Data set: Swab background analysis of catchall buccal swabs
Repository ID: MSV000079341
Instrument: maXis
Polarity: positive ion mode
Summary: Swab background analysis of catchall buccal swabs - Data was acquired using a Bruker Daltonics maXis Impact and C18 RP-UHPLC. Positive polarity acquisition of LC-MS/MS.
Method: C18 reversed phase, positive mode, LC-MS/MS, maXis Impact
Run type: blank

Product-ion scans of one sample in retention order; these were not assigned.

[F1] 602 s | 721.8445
103.075 = 32
117.092 = 3
147.067 = 4
147.100 = 11
148.103 = 3
149.044 = 8
151.086 = 5
173.097 = 5
191.130 = 5
195.112 = 3
210.104 = 3
221.086 = 5
235.152 = 5
239.096 = 5
251.055 = 4
276.142 = 3
279.183 = 3
299.060 = 5
319.172 = 3
345.189 = 3
359.030 = 3
389.213 = 3
433.241 = 5
495.277 = 4
539.310 = 3
641.330 = 5
685.367 = 4
721.842 = 100

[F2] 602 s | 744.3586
103.076 = 20
104.077 = 3
129.070 = 4
147.100 = 8
149.046 = 5
151.086 = 7
167.051 = 7
173.099 = 9
194.869 = 4
195.112 = 3
202.998 = 4
207.087 = 4
225.044 = 4
235.155 = 4
237.116 = 4
239.097 = 5
297.049 = 3
297.170 = 3
299.061 = 4
335.152 = 5
355.073 = 4
359.216 = 3
363.207 = 4
389.211 = 4
438.774 = 3
495.277 = 6
540.299 = 5
558.012 = 5
597.302 = 3
730.383 = 5
741.386 = 5
742.703 = 5
744.357 = 100

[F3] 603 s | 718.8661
103.075 = 100
129.071 = 8
145.069 = 13
147.047 = 15
147.103 = 39
149.046 = 19
151.084 = 23
167.054 = 9
173.097 = 12
177.122 = 9
189.097 = 12
190.115 = 7
191.073 = 11
195.051 = 9
207.034 = 7
207.088 = 7
221.085 = 14
225.042 = 14
239.097 = 20
249.080 = 8
251.108 = 8
264.266 = 15
299.058 = 13
317.150 = 7
323.098 = 7
342.021 = 8
345.183 = 7
355.071 = 12
359.026 = 11
389.212 = 11
430.274 = 7
433.237 = 13
671.329 = 10
685.292 = 8
685.355 = 9
715.480 = 8

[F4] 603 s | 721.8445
103.076 = 26
147.103 = 9
149.045 = 4
151.085 = 7
167.055 = 3
173.098 = 8
195.110 = 4
207.031 = 3
221.086 = 4
223.081 = 3
225.042 = 5
226.047 = 3
239.094 = 5
249.081 = 4
281.055 = 3
407.229 = 5
495.271 = 5
496.278 = 3
539.328 = 3
671.317 = 3
715.352 = 3
721.844 = 100

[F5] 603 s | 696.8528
103.076 = 100
104.078 = 18
129.069 = 15
145.068 = 16
147.047 = 32
147.065 = 25
147.104 = 27
148.052 = 17
149.046 = 27
150.045 = 15
151.086 = 16
167.055 = 20
173.096 = 15
189.097 = 19
207.088 = 15
221.083 = 22
225.040 = 45
239.095 = 19
268.133 = 17
299.060 = 26
345.189 = 23
355.071 = 16
359.031 = 19
363.196 = 22
389.219 = 21
429.082 = 18
433.241 = 25
451.258 = 20
477.260 = 15
521.296 = 16
673.242 = 17
687.271 = 14
693.472 = 20
694.328 = 14
694.663 = 31

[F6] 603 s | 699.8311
103.075 = 15
147.050 = 4
147.068 = 4
147.102 = 7
149.047 = 5
150.047 = 4
151.084 = 4
167.056 = 5
173.098 = 5
191.073 = 3
195.049 = 4
207.034 = 3
207.090 = 2
210.114 = 4
221.083 = 3
225.042 = 4
226.055 = 3
239.097 = 5
266.281 = 3
319.171 = 3
339.286 = 7
345.189 = 3
361.024 = 3
364.261 = 3
429.092 = 3
433.237 = 4
451.246 = 4
673.232 = 4
674.216 = 3
699.833 = 100

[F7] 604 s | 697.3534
89.059 = 24
103.075 = 100
117.090 = 10
133.087 = 11
147.053 = 28
147.060 = 16
147.103 = 32
149.045 = 25
151.085 = 27
163.062 = 11
167.056 = 20
177.040 = 14
177.088 = 11
189.093 = 11
195.111 = 15
207.087 = 11
221.083 = 17
224.111 = 11
225.043 = 24
237.082 = 11
239.097 = 19
240.094 = 13
241.096 = 10
249.079 = 11
299.058 = 12
300.063 = 15
355.069 = 19
363.192 = 15
389.213 = 13
391.215 = 11
407.221 = 16
433.239 = 14
541.120 = 10
627.307 = 11
673.239 = 11
685.352 = 12

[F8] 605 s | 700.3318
103.077 = 11
147.070 = 3
147.101 = 2
149.044 = 4
151.084 = 3
221.088 = 3
225.041 = 3
238.087 = 3
239.095 = 2
240.100 = 2
282.053 = 3
299.063 = 6
301.162 = 3
339.289 = 7
345.182 = 4
364.262 = 2
477.269 = 3
671.314 = 2
673.232 = 3
673.275 = 3
698.445 = 4
698.680 = 3
700.331 = 100

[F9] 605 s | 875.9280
103.076 = 22
115.075 = 8
117.094 = 4
129.071 = 3
133.086 = 4
145.066 = 5
147.101 = 6
149.113 = 4
173.100 = 3
177.116 = 8
191.133 = 3
207.086 = 6
225.045 = 5
231.118 = 4
237.080 = 6
238.076 = 3
277.075 = 4
321.172 = 5
355.063 = 3
405.213 = 4
407.224 = 6
416.038 = 4
433.244 = 5
452.270 = 4
478.272 = 5
495.275 = 6
539.316 = 4
627.301 = 5
659.310 = 4
745.347 = 4
831.402 = 5
849.970 = 3
853.800 = 4
873.436 = 4
873.958 = 6
875.929 = 100

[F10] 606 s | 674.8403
103.075 = 100
104.079 = 18
115.073 = 18
147.045 = 22
147.067 = 40
147.101 = 51
149.044 = 53
167.053 = 17
172.094 = 17
191.123 = 19
195.056 = 17
207.035 = 29
221.083 = 47
225.042 = 36
232.118 = 17
237.080 = 25
239.094 = 18
281.048 = 18
305.154 = 17
319.168 = 17
327.160 = 25
345.187 = 32
359.028 = 27
371.062 = 21
389.223 = 21
433.240 = 17
656.289 = 17
657.289 = 19
672.397 = 17
673.313 = 19

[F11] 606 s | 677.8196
103.076 = 13
147.067 = 3
147.105 = 3
149.046 = 7
167.056 = 3
173.095 = 3
191.071 = 4
207.034 = 3
210.108 = 4
221.084 = 3
225.042 = 3
238.078 = 3
239.093 = 8
240.096 = 3
299.065 = 3
309.278 = 3
319.169 = 3
345.193 = 4
359.024 = 3
363.201 = 3
407.224 = 3
567.248 = 4
597.230 = 3
613.261 = 3
627.307 = 3
641.327 = 3
677.817 = 100

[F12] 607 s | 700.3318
89.065 = 4
98.985 = 4
103.076 = 15
147.103 = 8
149.046 = 8
150.044 = 5
151.083 = 5
191.129 = 5
207.033 = 6
210.106 = 5
221.085 = 5
223.065 = 4
225.046 = 4
239.095 = 4
243.118 = 3
299.065 = 6
301.175 = 4
339.290 = 8
348.079 = 3
363.202 = 4
389.208 = 3
496.833 = 4
641.336 = 7
672.339 = 4
673.257 = 3
673.317 = 3
686.287 = 4
698.010 = 3
698.353 = 3
698.399 = 3
698.663 = 4
700.332 = 100

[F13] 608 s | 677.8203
103.076 = 9
147.063 = 4
149.044 = 6
150.042 = 2
151.086 = 6
167.055 = 2
177.092 = 2
207.028 = 2
210.109 = 2
221.085 = 2
223.084 = 2
225.041 = 5
239.094 = 5
249.086 = 2
299.057 = 2
301.158 = 2
309.279 = 2
319.244 = 2
341.026 = 2
389.216 = 3
391.205 = 2
628.304 = 2
629.302 = 2
671.326 = 2
675.560 = 2
677.819 = 100

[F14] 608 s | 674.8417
103.077 = 100
104.079 = 15
115.073 = 12
147.066 = 27
147.102 = 49
149.044 = 40
151.083 = 15
163.063 = 12
167.056 = 43
173.094 = 11
189.094 = 24
191.076 = 17
191.131 = 13
195.053 = 11
207.084 = 14
221.084 = 44
222.085 = 13
225.047 = 19
239.095 = 36
249.078 = 12
281.050 = 23
299.057 = 16
301.053 = 13
345.189 = 13
355.068 = 21
359.023 = 12
361.032 = 11
363.203 = 15
407.222 = 18
597.238 = 18
627.297 = 14
641.256 = 20
672.334 = 11

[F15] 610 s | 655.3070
103.077 = 9
147.065 = 4
149.046 = 5
163.060 = 5
167.055 = 5
199.094 = 2
207.037 = 3
221.086 = 4
223.084 = 2
225.043 = 3
237.079 = 3
239.095 = 8
240.094 = 2
289.073 = 2
299.067 = 3
319.174 = 2
345.190 = 5
389.211 = 3
598.245 = 2
644.245 = 3
655.305 = 100

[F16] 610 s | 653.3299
103.076 = 97
145.064 = 24
147.048 = 32
147.066 = 28
147.103 = 36
149.044 = 100
163.061 = 35
164.920 = 21
167.055 = 35
193.068 = 34
207.030 = 25
221.085 = 80
222.084 = 22
225.043 = 32
239.096 = 69
242.090 = 21
281.049 = 27
301.063 = 23
311.098 = 24
319.174 = 27
387.333 = 23
389.213 = 24
391.217 = 22
553.287 = 21
597.308 = 26
598.214 = 24
627.294 = 33
641.260 = 26
643.232 = 23

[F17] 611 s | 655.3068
103.075 = 10
147.065 = 3
147.104 = 4
149.047 = 6
151.085 = 5
173.098 = 3
221.086 = 4
225.042 = 5
239.099 = 7
241.089 = 3
299.060 = 3
309.278 = 4
345.185 = 3
363.198 = 3
389.215 = 4
435.236 = 5
584.272 = 3
597.230 = 3
641.264 = 5
643.254 = 4
655.306 = 100

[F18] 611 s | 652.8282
103.076 = 100
147.048 = 33
147.066 = 38
147.102 = 40
149.048 = 26
167.056 = 36
189.097 = 25
207.032 = 21
207.087 = 28
209.017 = 21
221.086 = 33
225.045 = 63
237.081 = 40
239.095 = 78
240.096 = 23
319.173 = 38
341.012 = 19
345.187 = 21
359.031 = 20
363.205 = 38
389.218 = 38
391.213 = 20
407.226 = 26
429.084 = 25
433.242 = 19
466.237 = 27
510.257 = 25
553.280 = 30
597.231 = 27
599.302 = 19
611.271 = 19
627.298 = 20
641.253 = 25
643.250 = 21

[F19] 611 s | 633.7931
93.021 = 3
103.075 = 14
147.068 = 4
149.046 = 5
150.044 = 4
167.054 = 3
173.084 = 3
195.053 = 4
207.034 = 4
225.045 = 4
237.082 = 6
239.097 = 7
240.096 = 3
275.144 = 4
281.055 = 4
319.169 = 3
345.187 = 4
359.023 = 3
391.221 = 3
524.227 = 3
613.296 = 3
614.271 = 4
625.975 = 4
626.443 = 3
627.307 = 3
628.314 = 4
633.793 = 100

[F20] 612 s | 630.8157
103.076 = 90
147.105 = 83
149.045 = 82
149.064 = 63
167.052 = 89
181.074 = 50
189.097 = 41
191.126 = 63
203.129 = 34
207.034 = 71
207.086 = 36
209.012 = 46
221.086 = 77
225.042 = 100
237.079 = 42
239.097 = 63
240.100 = 44
246.132 = 41
309.275 = 37
319.172 = 40
327.154 = 37
342.019 = 39
355.071 = 79
363.198 = 39
523.218 = 35
532.436 = 37
568.254 = 41
584.291 = 45
597.235 = 35
613.279 = 45
627.305 = 59

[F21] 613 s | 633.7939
103.075 = 8
147.069 = 5
147.101 = 3
148.073 = 3
208.032 = 2
209.123 = 3
221.087 = 8
239.095 = 4
240.096 = 4
275.147 = 3
301.166 = 2
319.170 = 3
329.665 = 3
331.154 = 3
377.208 = 4
539.252 = 3
553.200 = 2
553.292 = 3
569.241 = 3
583.745 = 3
597.230 = 6
597.305 = 3
600.204 = 3
627.306 = 4
629.308 = 4
633.794 = 100

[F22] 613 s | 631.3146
103.074 = 100
147.068 = 15
147.101 = 14
148.069 = 14
149.008 = 14
149.044 = 41
167.053 = 15
173.099 = 15
199.098 = 14
208.088 = 17
221.086 = 53
225.041 = 18
226.045 = 15
237.082 = 20
239.096 = 30
242.103 = 15
281.054 = 19
319.174 = 18
343.046 = 13
363.199 = 16
407.220 = 19
542.142 = 16
599.226 = 18
627.299 = 18

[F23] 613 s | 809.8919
89.043 = 3
103.075 = 17
105.084 = 3
147.055 = 3
147.102 = 9
151.086 = 3
163.048 = 3
167.056 = 4
177.039 = 2
225.043 = 2
237.083 = 8
251.110 = 3
275.148 = 3
311.023 = 2
319.177 = 5
327.080 = 2
363.198 = 3
366.116 = 2
407.226 = 4
415.184 = 3
465.271 = 3
583.275 = 3
607.402 = 3
685.333 = 3
730.334 = 3
806.730 = 4
807.401 = 3
807.914 = 3
809.891 = 100

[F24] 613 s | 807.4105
103.076 = 100
105.082 = 14
147.102 = 47
148.104 = 18
149.049 = 19
207.087 = 16
221.084 = 20
225.042 = 27
231.114 = 18
237.083 = 40
249.082 = 15
251.115 = 34
255.092 = 18
275.144 = 15
276.149 = 23
299.064 = 15
306.076 = 15
311.101 = 20
312.098 = 15
341.019 = 15
341.222 = 15
355.068 = 17
363.194 = 24
415.040 = 15
474.204 = 15
641.345 = 23
671.323 = 21
745.342 = 18
803.318 = 15
805.336 = 17

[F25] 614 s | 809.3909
89.062 = 4
103.076 = 23
117.089 = 4
147.103 = 10
151.081 = 6
167.067 = 4
181.071 = 4
225.040 = 6
226.047 = 5
237.083 = 5
249.078 = 4
251.056 = 4
263.111 = 5
275.149 = 5
319.175 = 7
363.196 = 4
365.207 = 3
373.069 = 3
407.226 = 5
657.287 = 3
701.314 = 4
731.292 = 4
758.862 = 3
764.838 = 3
806.737 = 5
807.056 = 6
807.109 = 4
807.382 = 8
809.389 = 100

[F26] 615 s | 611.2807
103.078 = 10
115.079 = 5
167.056 = 8
207.085 = 7
221.085 = 15
223.083 = 5
225.041 = 6
230.161 = 7
231.118 = 5
238.087 = 6
239.095 = 15
523.210 = 6
531.244 = 6
567.238 = 11
583.280 = 8
600.221 = 7
611.281 = 100

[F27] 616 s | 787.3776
89.045 = 3
103.075 = 14
104.082 = 3
115.084 = 3
147.102 = 10
149.040 = 3
151.091 = 3
163.059 = 4
178.042 = 3
191.127 = 3
237.079 = 7
238.078 = 3
267.057 = 2
281.102 = 3
285.009 = 3
307.068 = 3
312.109 = 3
314.223 = 3
319.178 = 4
357.028 = 3
375.199 = 3
407.229 = 3
416.033 = 3
767.342 = 3
783.719 = 3
787.376 = 100

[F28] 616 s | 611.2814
103.077 = 8
123.088 = 6
147.101 = 11
149.043 = 9
221.085 = 6
225.043 = 5
229.224 = 4
237.227 = 5
238.087 = 7
239.092 = 6
249.079 = 7
251.125 = 5
291.081 = 5
299.203 = 5
363.195 = 6
364.213 = 5
441.336 = 4
539.188 = 6
567.290 = 4
597.235 = 9
611.278 = 100

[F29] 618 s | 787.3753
103.077 = 21
104.078 = 6
107.053 = 5
129.073 = 4
147.047 = 11
147.069 = 6
147.102 = 6
167.053 = 4
195.109 = 5
207.042 = 4
225.043 = 7
231.122 = 5
237.078 = 5
263.128 = 4
265.112 = 4
295.105 = 4
299.066 = 7
319.177 = 6
320.176 = 6
321.183 = 4
355.068 = 5
363.202 = 8
416.161 = 5
422.218 = 4
453.163 = 4
495.286 = 5
553.290 = 5
776.338 = 5
787.374 = 100

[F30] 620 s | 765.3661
59.968 = 5
103.077 = 25
117.091 = 5
144.080 = 5
147.108 = 7
163.070 = 6
173.103 = 4
175.063 = 7
177.059 = 5
181.070 = 9
182.072 = 5
191.075 = 8
207.030 = 5
216.130 = 5
234.105 = 4
237.079 = 8
238.083 = 4
249.076 = 8
275.139 = 6
301.057 = 5
311.102 = 7
335.703 = 5
385.240 = 5
671.375 = 5
713.803 = 4
729.430 = 4
753.401 = 5
762.416 = 6
762.706 = 7
763.380 = 7
765.360 = 100

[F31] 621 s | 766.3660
103.074 = 19
117.089 = 6
147.102 = 12
209.014 = 5
210.116 = 5
212.026 = 5
223.092 = 5
225.042 = 7
245.038 = 6
249.110 = 5
255.146 = 6
275.150 = 10
283.138 = 5
297.038 = 5
299.060 = 7
301.177 = 5
312.105 = 6
341.013 = 7
345.193 = 6
350.168 = 5
357.062 = 7
377.243 = 5
433.664 = 5
447.182 = 5
627.292 = 7
763.030 = 6
763.384 = 9
763.678 = 5
764.709 = 5
766.362 = 100

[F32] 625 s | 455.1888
119.085 = 6
124.085 = 4
135.119 = 4
138.091 = 4
151.113 = 5
167.105 = 4
187.024 = 8
188.045 = 5
198.159 = 3
212.121 = 3
222.018 = 3
239.087 = 5
274.145 = 3
275.110 = 3
280.095 = 4
286.134 = 4
302.297 = 3
325.204 = 3
336.151 = 4
336.243 = 4
373.157 = 4
374.145 = 3
411.107 = 3
412.301 = 3
413.266 = 4
413.295 = 3
417.322 = 3
428.179 = 4
436.264 = 3
452.252 = 3
452.313 = 3
452.516 = 3
453.262 = 6
453.346 = 3
453.386 = 5
455.190 = 100

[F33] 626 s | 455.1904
98.985 = 6
100.993 = 4
127.017 = 5
144.046 = 3
151.145 = 6
155.009 = 3
183.059 = 3
186.114 = 4
221.790 = 4
237.078 = 3
240.087 = 3
249.085 = 5
251.100 = 4
255.118 = 3
256.303 = 3
259.202 = 3
262.103 = 2
279.121 = 3
289.114 = 3
306.066 = 4
311.161 = 4
311.295 = 3
370.317 = 3
373.192 = 2
408.201 = 2
430.948 = 5
440.209 = 3
452.216 = 3
452.260 = 5
453.242 = 4
453.295 = 3
453.358 = 2
453.400 = 7
455.188 = 100

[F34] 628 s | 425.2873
87.055 = 6
90.065 = 8
98.987 = 24
107.084 = 7
114.096 = 8
121.063 = 7
127.154 = 7
151.081 = 8
158.104 = 6
166.000 = 7
166.990 = 8
172.100 = 9
173.095 = 11
174.098 = 6
174.989 = 6
179.084 = 6
181.015 = 6
194.078 = 6
196.082 = 9
210.191 = 10
232.190 = 8
241.046 = 8
243.094 = 6
257.026 = 7
258.134 = 6
277.155 = 6
329.182 = 6
344.167 = 6
364.190 = 7
377.139 = 10
380.234 = 5
398.181 = 6
423.249 = 8
423.285 = 10
423.348 = 6
425.288 = 100

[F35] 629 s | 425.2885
95.084 = 8
102.127 = 6
103.076 = 10
135.953 = 7
142.944 = 8
149.096 = 6
153.035 = 7
154.070 = 7
172.099 = 19
173.114 = 8
175.121 = 7
182.055 = 6
184.982 = 6
186.113 = 8
186.981 = 8
195.059 = 9
202.088 = 8
215.082 = 7
219.140 = 6
227.062 = 7
243.119 = 6
248.114 = 8
254.101 = 6
255.134 = 9
259.141 = 7
265.157 = 8
282.179 = 8
288.159 = 7
312.334 = 7
324.187 = 10
357.205 = 9
365.182 = 7
392.021 = 8
423.252 = 6
423.322 = 9
425.290 = 100

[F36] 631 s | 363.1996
98.060 = 8
111.044 = 9
116.071 = 7
132.097 = 13
149.023 = 11
162.076 = 9
167.996 = 8
172.103 = 6
184.070 = 9
198.089 = 9
205.121 = 7
226.114 = 7
231.188 = 10
244.097 = 9
253.175 = 7
275.120 = 6
284.287 = 6
290.191 = 7
305.156 = 6
307.124 = 6
309.177 = 9
319.266 = 8
320.287 = 7
344.164 = 8
360.003 = 7
360.142 = 9
361.143 = 19
361.209 = 7
361.227 = 7
363.199 = 100

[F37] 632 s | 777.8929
103.023 = 29
103.075 = 100
129.075 = 23
147.046 = 28
147.105 = 28
149.047 = 39
151.083 = 44
153.089 = 27
160.093 = 24
188.094 = 21
191.098 = 22
207.089 = 34
220.094 = 21
221.086 = 25
222.088 = 21
225.042 = 47
239.101 = 33
240.106 = 21
248.070 = 24
277.112 = 22
297.943 = 22
319.171 = 67
323.089 = 23
345.164 = 23
350.184 = 23
355.078 = 24
407.224 = 22
451.260 = 30
520.196 = 24
539.314 = 25
583.320 = 33
648.987 = 30
743.552 = 21
774.863 = 22

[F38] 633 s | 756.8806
89.060 = 12
102.071 = 13
103.075 = 100
115.075 = 13
117.098 = 17
147.101 = 59
149.045 = 28
151.084 = 26
160.090 = 32
165.058 = 13
173.101 = 23
177.045 = 12
191.085 = 13
191.130 = 14
210.105 = 12
217.128 = 13
221.082 = 17
238.172 = 14
239.095 = 12
254.103 = 13
254.134 = 12
269.132 = 12
345.186 = 12
357.075 = 13
386.185 = 12
389.216 = 17
407.228 = 20
541.127 = 14
657.287 = 15
680.327 = 17
704.682 = 14
751.695 = 15
753.720 = 14
754.341 = 13

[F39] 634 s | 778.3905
103.076 = 100
145.067 = 27
147.102 = 36
149.084 = 21
151.083 = 58
159.103 = 27
165.084 = 23
167.062 = 22
177.101 = 27
181.064 = 22
191.078 = 22
191.130 = 34
201.111 = 24
225.055 = 43
237.130 = 22
239.099 = 39
240.098 = 32
249.078 = 28
297.062 = 23
299.060 = 30
301.059 = 30
303.031 = 23
356.139 = 25
361.026 = 22
397.115 = 25
478.264 = 22
503.098 = 26
523.307 = 23
603.236 = 24
643.326 = 21
692.470 = 27
701.325 = 25
748.700 = 22
755.636 = 29
774.863 = 21
778.385 = 29

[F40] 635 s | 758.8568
103.075 = 30
110.047 = 5
147.051 = 9
147.101 = 19
148.047 = 5
151.027 = 6
151.085 = 9
167.057 = 8
191.122 = 5
195.113 = 5
232.123 = 6
239.097 = 5
357.070 = 8
477.258 = 7
521.306 = 7
669.569 = 5
675.358 = 6
703.990 = 7
715.341 = 6
747.340 = 5
750.596 = 6
751.291 = 5
756.874 = 6
757.259 = 6
758.859 = 100
